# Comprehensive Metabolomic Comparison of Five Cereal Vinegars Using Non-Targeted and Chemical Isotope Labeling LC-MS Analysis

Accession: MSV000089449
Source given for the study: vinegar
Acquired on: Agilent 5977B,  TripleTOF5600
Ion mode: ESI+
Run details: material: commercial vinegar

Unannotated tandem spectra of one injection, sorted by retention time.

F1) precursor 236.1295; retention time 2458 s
ion at 55.9368, 0.22
ion at 56.9655, 0.21
ion at 72.9380, 0.26
ion at 77.0363, 0.21
ion at 84.9607, 1.00
ion at 100.9324, 0.21
ion at 149.9095, 0.29
ion at 154.0738, 0.34
ion at 176.0674, 0.23
ion at 194.9404, 0.79

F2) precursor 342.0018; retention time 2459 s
ion at 84.9615, 0.64
ion at 127.0108, 0.43
ion at 152.0605, 0.90
ion at 153.0681, 1.00
ion at 180.9628, 0.52
ion at 211.0003, 0.67
ion at 216.0257, 0.45
ion at 233.8332, 0.47
ion at 259.8290, 0.99
ion at 301.0354, 0.67

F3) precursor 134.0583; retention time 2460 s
ion at 55.9369, 0.18
ion at 57.9366, 0.17
ion at 64.9284, 0.13
ion at 70.9408, 0.10
ion at 71.9314, 0.09
ion at 72.9351, 0.12
ion at 74.9336, 0.28
ion at 77.0408, 0.12
ion at 84.9596, 0.08
ion at 92.9016, 1.00

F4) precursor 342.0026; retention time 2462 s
ion at 84.9619, 0.48
ion at 127.0049, 0.56
ion at 152.0604, 0.43
ion at 153.0636, 0.48
ion at 162.8352, 0.39
ion at 166.0729, 0.35
ion at 167.9551, 0.37
ion at 230.0408, 0.82
ion at 255.1320, 0.37
ion at 301.1335, 1.00

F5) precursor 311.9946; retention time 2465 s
ion at 72.9354, 0.42
ion at 141.9585, 0.46
ion at 195.0510, 0.31
ion at 207.0322, 0.32
ion at 208.0382, 0.32
ion at 211.1130, 0.32
ion at 229.8939, 1.00
ion at 252.9113, 0.70
ion at 271.0615, 0.36
ion at 283.9986, 0.46

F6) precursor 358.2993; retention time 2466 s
ion at 115.0391, 0.18
ion at 151.0607, 0.13
ion at 152.0611, 0.25
ion at 165.0632, 0.11
ion at 181.9622, 0.07
ion at 199.0368, 0.08
ion at 215.0373, 0.20
ion at 243.7796, 0.09
ion at 265.0678, 0.09
ion at 341.1033, 1.00

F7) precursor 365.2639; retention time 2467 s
ion at 86.0971, 0.49
ion at 170.8723, 0.49
ion at 188.9102, 0.51
ion at 236.8598, 0.46
ion at 283.1264, 0.63
ion at 294.1129, 0.83
ion at 300.8565, 0.52
ion at 305.8635, 0.52
ion at 323.9877, 0.81
ion at 365.2592, 1.00

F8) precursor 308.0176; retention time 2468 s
ion at 113.9434, 0.52
ion at 126.9458, 1.00
ion at 127.8925, 0.43
ion at 158.9723, 0.47
ion at 164.9827, 0.41
ion at 176.8904, 0.75
ion at 185.9594, 0.48
ion at 201.8844, 0.99
ion at 206.8693, 0.54
ion at 248.8907, 0.51

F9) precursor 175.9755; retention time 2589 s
ion at 55.9365, 0.49
ion at 60.9895, 0.92
ion at 72.9364, 0.51
ion at 72.9866, 0.73
ion at 74.9320, 0.45
ion at 77.0399, 0.24
ion at 78.9972, 0.41
ion at 88.9817, 0.41
ion at 92.9053, 0.27
ion at 116.9808, 1.00

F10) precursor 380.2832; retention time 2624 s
ion at 68.9969, 0.36
ion at 72.0824, 0.43
ion at 102.1279, 1.00
ion at 118.9918, 0.32
ion at 140.9131, 0.29
ion at 149.0261, 0.29
ion at 162.9075, 0.25
ion at 204.9517, 0.28
ion at 248.9509, 0.23
ion at 279.0883, 0.36
